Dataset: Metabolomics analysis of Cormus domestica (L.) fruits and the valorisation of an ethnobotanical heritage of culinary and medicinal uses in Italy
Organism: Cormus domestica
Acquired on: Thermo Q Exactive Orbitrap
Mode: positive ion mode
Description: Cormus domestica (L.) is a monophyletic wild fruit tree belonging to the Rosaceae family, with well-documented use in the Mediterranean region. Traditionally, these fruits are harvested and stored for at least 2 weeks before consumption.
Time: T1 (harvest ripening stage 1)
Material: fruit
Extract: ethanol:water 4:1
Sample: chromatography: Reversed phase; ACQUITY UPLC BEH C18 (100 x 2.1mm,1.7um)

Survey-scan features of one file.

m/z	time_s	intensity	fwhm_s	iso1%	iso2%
312.362	611	4.3e6	3	27	-
241.068	611	1.0e6	51	-	-
477.333	612	5.0e6	2	29	5
427.245	612	1.6e6	2	29	-
235.205	612	1.1e6	3	-	-
323.255	612	6.0e6	3	21	-
283.263	612	2.5e6	3	20	-
121.017	612	2.1e6	44	-	-
371.162	612	1.5e6	11	17	-
141.958	612	1.4e6	2	-	-
312.184	613	3.2e6	2	19	-
477.439	613	3.6e6	2	28	-
149.023	613	1.7e6	10	-	-
455.457	613	1.4e6	2	-	-
293.246	613	1.3e6	5	-	-
266.188	613	1.2e6	2	-	-
307.260	613	1.4e6	3	22	-
722.569	613	1.3e6	2	58	-
455.351	614	4.6e6	5	34	-
325.235	614	2.6e6	2	18	-
207.174	614	1.0e6	3	-	-
473.362	614	9.9e6	3	34	6
589.341	614	1.6e6	3	32	-
437.341	614	2.0e6	6	35	-
205.158	614	1.2e6	3	-	-
409.346	614	1.1e6	3	-	-
352.245	614	1.1e6	2	-	-
331.224	614	2.5e6	6	22	-
362.200	614	1.8e6	4	-	-
316.203	615	3.4e6	5	26	-
261.221	615	2.5e6	5	22	-
323.305	615	1.4e6	4	24	-
104.107	615	5.0e6	2	-	-
520.339	615	4.1e6	3	30	-
542.321	615	2.8e6	2	34	-
369.384	615	2.2e6	3	29	-
337.235	615	2.1e6	3	-	-
240.232	615	1.6e6	2	-	-
262.214	615	1.6e6	2	-	-
279.647	615	1.5e6	2	-	-
659.475	615	4.7e6	2	45	-
384.193	615	4.3e6	2	26	-
407.313	615	3.5e6	5	26	-
701.371	615	2.1e6	2	46	-
637.493	615	1.8e6	2	44	-
341.305	615	1.2e6	3	-	-
355.320	615	1.2e6	3	25	-
250.086	615	1.1e6	2	-	-
363.287	616	7.2e6	3	23	-
297.240	616	3.9e6	5	18	-
478.292	616	8.7e6	2	27	5
500.274	616	4.8e6	2	24	-
258.623	616	2.4e6	2	28	-
293.209	617	2.1e6	2	-	-
365.266	617	9.7e6	3	21	-
430.389	617	2.7e6	3	26	-
343.284	617	1.0e6	3	-	-
247.169	617	9.7e5	2	-	-
341.266	617	7.6e6	4	20	-
381.336	617	1.3e6	3	-	-
162.992	617	1.1e6	5	-	-
403.318	618	5.1e6	3	27	-
380.337	618	1.9e6	4	-	-
385.292	618	9.8e6	4	22	3
363.310	618	1.0e6	4	-	-
468.389	618	3.2e6	4	27	-
424.363	618	2.5e6	4	25	-
375.250	618	2.0e6	2	28	-
257.190	618	1.7e6	3	23	-
641.381	619	2.9e6	2	42	-
473.344	619	7.9e6	4	25	-
517.370	619	4.2e6	5	32	-
561.396	619	3.1e6	5	-	-
292.203	620	4.6e6	3	-	-
556.441	620	1.7e6	5	41	-
323.219	620	9.8e5	9	-	-
507.488	620	9.2e6	2	32	7
237.221	620	5.4e6	2	16	-
299.305	620	5.1e6	2	20	-
344.217	620	4.5e6	2	20	-
362.166	620	3.8e6	2	17	57
512.415	620	3.0e6	4	28	-
285.290	620	2.0e6	2	-	-
219.210	620	2.0e6	2	-	-
366.162	620	1.5e6	2	-	-
322.223	620	1.2e6	2	-	-
406.187	620	1.1e6	2	-	-
313.321	620	1.1e6	2	-	-
354.172	620	1.9e6	2	-	-
600.467	620	1.4e6	4	41	-
354.249	620	1.2e6	2	-	-
406.267	620	1.9e6	2	50	-
539.316	620	1.7e6	3	45	-
649.449	620	1.4e6	4	35	-
562.400	620	1.0e6	5	-	-
293.628	620	9.7e5	2	-	-
288.634	620	9.6e5	2	-	-
610.309	621	4.0e6	2	35	-
271.658	621	3.3e6	2	40	-
291.630	621	3.3e6	2	31	-
605.423	621	2.1e6	5	-	-
604.292	621	1.6e6	2	36	-
292.628	621	1.5e6	3	55	-
678.296	621	1.1e6	2	-	-
287.633	621	1.9e6	2	24	-
258.623	621	4.0e6	2	25	-
329.245	621	1.7e6	3	28	-
302.245	622	2.0e6	2	-	-
522.256	622	1.7e6	2	24	-
280.263	622	1.3e6	3	-	-
347.255	622	1.0e6	3	-	-
313.177	622	2.9e6	2	20	-
277.214	622	1.8e6	3	23	-
179.070	622	1.3e6	3	-	-
325.235	622	2.4e6	2	17	-
326.200	622	9.8e5	3	-	-
375.250	623	3.2e6	2	26	-
253.213	623	3.7e6	3	13	-
420.331	623	2.9e6	2	36	-
171.138	623	2.2e6	3	-	-
403.305	623	1.5e6	2	-	-
641.381	623	1.1e6	2	41	-
399.358	623	1.0e6	3	-	-
367.282	624	7.3e6	4	21	-
371.219	624	1.1e6	2	-	-
493.328	624	8.1e6	2	32	6
539.319	624	2.1e6	2	28	-
279.232	624	2.1e6	2	-	-
460.326	624	1.5e6	4	25	-
471.346	624	1.0e6	2	-	-
433.328	624	9.5e5	3	34	-
275.258	625	2.7e6	2	18	-
377.302	625	1.4e6	3	-	-
141.958	625	1.4e6	15	-	-
439.303	625	1.4e6	2	23	-
295.263	625	1.5e6	7	23	-
439.266	625	1.1e6	2	-	-
467.298	625	5.9e6	2	25	5
385.292	626	8.0e6	2	22	-
319.284	626	9.6e5	2	-	-
429.318	626	5.7e6	3	24	-
677.371	626	1.6e6	2	32	-
424.363	626	1.2e6	2	-	-
380.337	626	9.8e5	2	-	-
473.344	626	3.8e6	3	26	-
517.370	626	2.4e6	2	31	-
561.396	626	1.4e6	3	40	-
340.393	626	1.2e6	3	30	-
512.415	626	1.2e6	2	25	-
468.389	626	1.1e6	3	-	-
353.266	626	9.8e5	3	-	-
679.417	626	1.1e6	2	-	-
619.399	626	1.1e6	2	-	-
177.007	627	2.9e6	98	-	-
641.381	627	2.7e6	2	45	-
361.234	627	2.0e6	3	25	-
553.256	627	1.4e6	2	32	-
346.271	627	3.0e6	2	25	-
267.229	627	1.1e6	5	-	-
309.240	627	1.1e6	3	-	-
324.289	627	1.0e6	2	-	-
335.221	627	9.6e5	3	-	-
357.203	627	3.3e6	3	24	-
150.015	627	2.5e6	99	-	-
305.245	627	1.2e6	7	-	-
315.252	628	3.1e6	3	19	-
141.958	628	1.3e6	2	-	-
318.219	629	1.0e7	3	22	7
311.306	629	4.2e6	2	23	-
339.337	629	3.1e6	2	28	-
392.177	629	2.4e6	2	20	-
380.187	629	2.2e6	2	18	51
198.185	629	2.2e6	2	-	-
156.138	629	2.1e6	2	-	-
75.560	629	1.9e6	2	-	-
299.237	629	1.8e6	2	38	-
432.203	629	1.8e6	2	-	-
326.245	629	1.3e6	8	29	-
114.091	629	1.2e6	3	-	-
109.101	629	1.2e6	3	-	-
224.201	629	1.2e6	2	-	-
128.107	629	1.1e6	2	-	-
70.065	629	1.1e6	2	-	-
245.226	629	6.7e6	2	19	-
388.182	629	5.5e6	2	22	56
348.238	629	4.3e6	2	25	12
170.154	629	1.7e6	2	-	-
184.169	629	1.6e6	2	-	-
438.220	629	1.5e6	2	-	-
196.169	629	1.4e6	2	-	-
142.122	629	1.3e6	2	-	-
210.185	629	1.3e6	2	-	-
643.472	629	1.2e6	2	-	-
579.386	629	1.1e6	2	-	-
141.958	630	1.1e6	4	-	-
535.360	630	1.1e6	2	-	-
162.992	630	1.1e6	17	-	-
619.438	630	3.3e6	5	33	-
663.464	630	2.3e6	5	35	-
151.096	630	1.3e6	4	-	-
409.266	630	1.2e6	3	-	-
707.490	630	1.2e6	5	44	-
387.253	630	1.1e6	5	-	-
531.386	631	6.7e6	5	33	6
277.214	631	2.1e6	2	-	-
350.326	631	1.5e6	4	-	-
195.122	631	1.1e6	4	-	-
575.412	631	5.1e6	5	33	-
482.405	631	4.5e6	4	24	-
526.431	631	3.9e6	5	35	-
394.352	631	3.6e6	5	28	-
570.457	631	2.9e6	5	33	-
614.483	631	2.1e6	5	33	-
283.660	631	1.7e6	2	-	-
658.509	631	1.1e6	5	-	-
586.309	631	4.5e6	2	27	-
433.365	631	3.1e6	2	28	-
580.292	631	1.7e6	2	26	-
276.652	631	1.4e6	3	32	-
284.676	631	1.1e6	2	50	-
295.643	631	1.0e6	2	-	-
515.313	631	1.0e6	2	56	-
438.378	632	3.8e6	4	27	-
372.310	632	1.3e6	2	-	-
439.236	632	9.6e5	2	-	-
246.623	632	2.6e6	2	24	-
498.256	632	2.0e6	2	25	-
353.230	632	1.1e6	2	-	-
337.271	632	9.4e6	2	21	-
352.216	632	3.0e6	2	20	-
461.360	632	1.6e6	3	30	-
262.636	632	1.3e6	3	-	-
358.232	632	1.1e6	2	-	-
313.321	632	1.0e6	2	-	-
297.279	633	2.6e6	2	19	-
353.266	633	2.2e6	2	-	-
306.219	633	1.8e6	2	-	-
557.501	633	1.1e6	2	42	-
481.313	633	1.5e6	2	30	-
439.357	633	1.4e6	2	-	-
337.307	634	3.1e6	2	22	-
441.282	634	3.0e6	5	26	-
173.078	634	1.5e6	42	-	-
353.341	635	2.5e6	2	22	-
323.255	635	2.2e6	2	19	-
443.298	635	2.0e6	2	-	-
317.179	635	1.6e6	2	-	-
522.355	636	7.2e6	2	32	6
544.337	636	5.8e6	2	27	6
280.654	636	2.7e6	2	29	-
372.310	636	2.5e6	2	21	-
393.240	636	2.0e6	2	22	-
323.195	636	1.8e6	2	-	-
439.236	636	1.4e6	2	25	-
141.958	636	1.3e6	4	-	-
445.253	636	1.1e6	2	-	-
351.250	636	2.5e6	3	14	-
480.308	636	1.2e6	2	-	-
339.250	637	1.4e6	2	-	-
328.261	638	9.4e6	4	22	-
306.279	638	3.3e6	4	21	-
311.255	638	6.4e6	2	18	-
135.032	638	4.7e6	116	-	-
417.297	638	1.6e6	2	-	-
769.506	638	1.0e6	3	49	-
368.425	638	5.3e6	3	28	-
501.331	638	2.5e6	5	-	-
681.454	638	2.0e6	4	43	-
282.221	638	1.8e6	3	25	-
725.480	638	1.5e6	3	46	-
141.958	638	1.2e6	1	-	-
593.402	639	3.8e6	3	30	-
637.428	639	2.5e6	3	42	-
505.349	639	3.8e6	3	31	-
549.376	639	3.7e6	3	33	-
461.323	639	3.1e6	2	33	-
588.447	639	1.4e6	2	34	-
346.233	639	1.4e6	2	-	-
632.473	639	1.1e6	3	-	-
544.420	639	1.1e6	4	47	-
340.216	639	5.9e6	2	24	-
294.219	639	3.2e6	3	29	14
301.321	639	2.7e6	2	22	-
405.333	639	5.4e6	3	26	-
449.360	639	3.5e6	5	27	-
467.297	639	1.8e6	4	26	-
502.334	639	1.1e6	4	-	-
469.314	640	1.3e6	2	37	-
401.266	640	1.3e6	2	-	-
295.263	640	1.3e6	2	-	-
457.367	640	7.2e6	3	32	5
569.318	640	9.8e5	4	37	-
162.991	640	9.7e5	3	-	-
191.179	640	5.6e6	5	14	-
411.362	640	2.1e6	3	34	-
249.185	640	1.6e6	4	20	-
152.947	640	1.6e6	22	-	-
376.318	640	1.4e6	2	-	-
316.261	640	1.0e6	3	-	-
203.179	640	1.0e6	4	-	-
643.526	641	1.2e6	11	51	-
445.365	641	3.2e6	3	34	-
481.247	641	1.1e6	2	-	-
325.271	641	5.5e6	3	18	-
589.427	641	2.9e6	5	-	-
220.934	641	2.7e6	14	-	-
633.453	641	1.7e6	5	41	-
677.479	641	1.1e6	5	-	-
540.446	642	1.9e6	3	33	-
415.236	642	1.5e6	2	-	-
421.253	642	1.0e6	1	-	-
102.128	642	1.0e7	42	-	-
457.349	642	9.6e6	5	23	-
501.376	642	5.5e6	5	33	-
545.401	642	4.0e6	6	-	-
313.273	642	3.0e6	2	21	-
496.420	642	1.8e6	3	34	-
452.394	642	1.8e6	2	27	-
408.368	642	1.7e6	3	26	-
331.284	642	1.4e6	2	-	-
348.287	642	1.2e6	2	-	-
364.342	642	1.0e6	5	-	-
88.112	642	7.0e6	43	-	-
290.245	642	5.2e6	2	-	-
104.107	642	2.0e6	2	-	-
584.472	642	1.2e6	5	-	-
590.431	642	9.5e5	5	-	-
268.263	643	6.6e6	2	18	-
341.353	643	4.6e6	3	-	-
149.023	643	1.7e6	21	-	-
227.125	643	1.6e6	43	-	-
394.193	643	3.9e6	3	24	-
350.253	643	3.8e6	3	33	-
338.199	643	1.2e6	3	-	-
441.888	643	5.8e6	2	66	-
382.203	643	4.4e6	3	-	-
301.252	643	3.9e6	3	51	-
502.206	643	2.1e6	3	-	-
484.324	643	2.1e6	2	-	-
671.468	643	2.0e6	2	41	49
458.185	643	1.7e6	2	-	-
212.201	643	1.5e6	2	-	-
575.036	643	1.3e6	1	-	-
362.219	643	1.1e6	2	-	-
76.315	643	1.1e6	2	-	-
70.819	643	1.0e6	3	-	-
76.064	644	4.7e6	2	-	-
70.568	644	4.2e6	2	-	-
723.159	644	3.2e6	2	65	-
582.523	644	2.7e6	2	93	-
73.239	644	2.3e6	2	-	-
928.773	644	1.8e6	2	-	-
248.245	644	1.7e6	2	-	-
184.169	644	1.4e6	2	-	-
424.896	644	1.3e6	5	-	-
675.465	644	1.2e6	2	-	-
128.107	644	1.1e6	2	-	-
391.341	644	1.1e6	4	-	-
632.527	644	1.1e6	2	-	-
386.199	644	1.1e6	2	-	-
240.232	644	1.0e6	2	-	-
156.138	644	1.0e6	2	-	-
314.305	644	1.0e6	2	-	-
653.520	644	9.8e5	2	-	-
303.523	644	9.7e5	2	-	-
149.132	644	9.6e5	2	-	-
647.502	644	5.3e6	2	54	-
247.242	644	5.2e6	2	-	-
434.218	644	4.2e6	3	19	-
440.236	644	3.9e6	3	21	-
305.279	644	2.0e6	3	-	-
226.216	644	2.0e6	2	-	-
170.154	644	1.6e6	2	-	-
198.185	644	1.3e6	2	-	-
663.474	644	1.3e6	2	-	-
306.855	644	1.2e6	3	-	-
342.355	644	1.1e6	3	-	-
301.699	644	1.1e6	3	-	-
361.235	644	4.6e6	3	24	-
382.279	644	4.1e6	3	29	-
384.204	644	2.2e6	3	-	-
519.344	644	2.2e6	2	-	-
393.197	644	1.8e6	3	-	-
383.204	644	1.7e6	7	-	-
325.321	644	1.6e6	3	-	-
631.525	644	1.4e6	2	-	-
381.207	644	1.7e6	3	-	-
546.405	644	1.3e6	5	-	-
313.320	645	4.3e6	3	21	-
356.279	645	3.0e6	3	-	-
447.344	645	1.3e6	3	26	-
293.247	645	1.1e6	2	-	-
365.266	645	1.0e6	16	-	-
660.553	645	1.3e6	2	46	-
634.537	645	2.2e6	2	50	-
313.273	645	1.4e6	2	-	-
339.289	646	4.1e6	2	23	-
357.299	646	3.7e6	2	-	-
415.236	646	3.0e6	2	27	-
421.253	646	2.7e6	2	24	-
